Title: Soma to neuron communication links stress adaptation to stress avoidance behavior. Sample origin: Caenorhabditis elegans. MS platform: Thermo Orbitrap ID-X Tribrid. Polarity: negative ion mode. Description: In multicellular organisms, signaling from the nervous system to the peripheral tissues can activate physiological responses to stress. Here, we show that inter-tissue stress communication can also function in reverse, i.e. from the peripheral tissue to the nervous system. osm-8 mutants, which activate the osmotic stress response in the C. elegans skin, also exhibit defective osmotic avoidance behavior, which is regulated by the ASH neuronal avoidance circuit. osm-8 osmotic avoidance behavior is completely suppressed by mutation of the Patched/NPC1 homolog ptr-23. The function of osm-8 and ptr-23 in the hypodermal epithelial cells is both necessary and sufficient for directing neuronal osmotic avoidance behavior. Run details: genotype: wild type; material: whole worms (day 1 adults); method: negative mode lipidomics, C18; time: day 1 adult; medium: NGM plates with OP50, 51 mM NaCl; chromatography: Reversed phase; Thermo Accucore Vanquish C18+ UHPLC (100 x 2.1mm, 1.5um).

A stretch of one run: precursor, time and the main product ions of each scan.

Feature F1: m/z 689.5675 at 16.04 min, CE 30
241.218 100
255.233 26
369.351 23
411.363 21
413.382 21

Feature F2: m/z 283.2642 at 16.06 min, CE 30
99.045 1
283.264 100

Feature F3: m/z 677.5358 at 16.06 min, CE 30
74.936 85
223.002 100
391.994 87
498.824 83

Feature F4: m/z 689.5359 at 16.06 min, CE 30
113.061 17
227.202 20
241.217 100
255.234 45

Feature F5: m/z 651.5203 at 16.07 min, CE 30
88.988 84
89.028 84
98.405 99
169.691 84
272.359 100

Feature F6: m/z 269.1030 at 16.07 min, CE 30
113.061 93
144.986 76
154.139 100
253.088 83

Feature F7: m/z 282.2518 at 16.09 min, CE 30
70.891 8
196.900 8
249.204 8
251.169 8
282.252 100

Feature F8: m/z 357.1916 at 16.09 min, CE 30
59.014 58
87.009 100
130.176 49
195.015 48
357.189 75

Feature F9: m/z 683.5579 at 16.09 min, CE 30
116.146 82
123.056 87
139.057 92
340.049 93
562.909 97
623.579 100

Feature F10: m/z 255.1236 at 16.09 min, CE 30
95.109 100

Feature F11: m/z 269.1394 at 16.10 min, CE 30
64.893 100

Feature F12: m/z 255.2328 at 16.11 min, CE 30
87.009 1
255.233 100

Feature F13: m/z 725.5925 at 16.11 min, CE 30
142.874 39
249.066 35
279.234 100
361.672 38
416.827 35
464.312 50
500.910 44

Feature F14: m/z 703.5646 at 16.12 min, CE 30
373.215 99
384.249 100
460.370 82
478.338 95
524.897 85

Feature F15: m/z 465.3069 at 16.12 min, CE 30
59.014 100
309.834 15
405.289 35

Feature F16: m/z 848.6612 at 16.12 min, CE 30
119.035 18
168.043 58
301.216 61
339.328 49
606.580 26
774.616 35
788.636 100

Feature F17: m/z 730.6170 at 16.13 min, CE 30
140.012 26
267.234 43
273.854 19
281.249 100
466.924 18
636.149 21

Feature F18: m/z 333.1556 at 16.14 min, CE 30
59.014 100
77.110 34
87.009 75
161.197 34
165.028 33
257.276 38

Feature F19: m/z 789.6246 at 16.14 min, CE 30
121.029 100
122.033 20
155.937 18
168.044 69
169.044 20
295.265 17
405.693 18

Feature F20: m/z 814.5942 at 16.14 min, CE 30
217.939 9
267.234 23
281.249 54
295.265 61
309.280 100
310.283 13
311.297 12
554.208 9
814.602 48

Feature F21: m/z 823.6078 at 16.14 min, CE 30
113.024 35
281.249 100
282.253 47
293.249 58
741.562 46
785.636 66

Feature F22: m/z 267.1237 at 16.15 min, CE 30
267.199 11
267.233 100
267.266 8

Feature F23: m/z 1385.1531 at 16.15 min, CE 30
172.817 28
267.234 93
281.249 100
302.019 27
362.448 31
376.944 30
499.178 36
716.562 63

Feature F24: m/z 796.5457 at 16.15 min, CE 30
267.233 100
268.238 8
279.232 22
307.265 4
337.312 6
464.314 11
714.548 23
715.551 4

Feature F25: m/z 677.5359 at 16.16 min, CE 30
80.290 100
329.056 92

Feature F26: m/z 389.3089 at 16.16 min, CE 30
59.014 100
87.009 6
369.283 4

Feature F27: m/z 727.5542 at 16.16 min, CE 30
219.886 12
221.097 11
267.235 17
279.232 100
280.235 14
281.250 28
667.605 29

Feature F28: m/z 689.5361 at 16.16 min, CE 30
76.860 71
76.882 75
122.607 77
152.758 68
241.219 100
513.298 68

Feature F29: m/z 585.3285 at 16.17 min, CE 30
117.268 7
143.709 6
159.085 100
184.639 6
206.363 6
226.970 6
295.686 6

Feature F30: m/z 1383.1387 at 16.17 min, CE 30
171.604 25
179.583 25
251.950 25
267.234 100
623.262 30
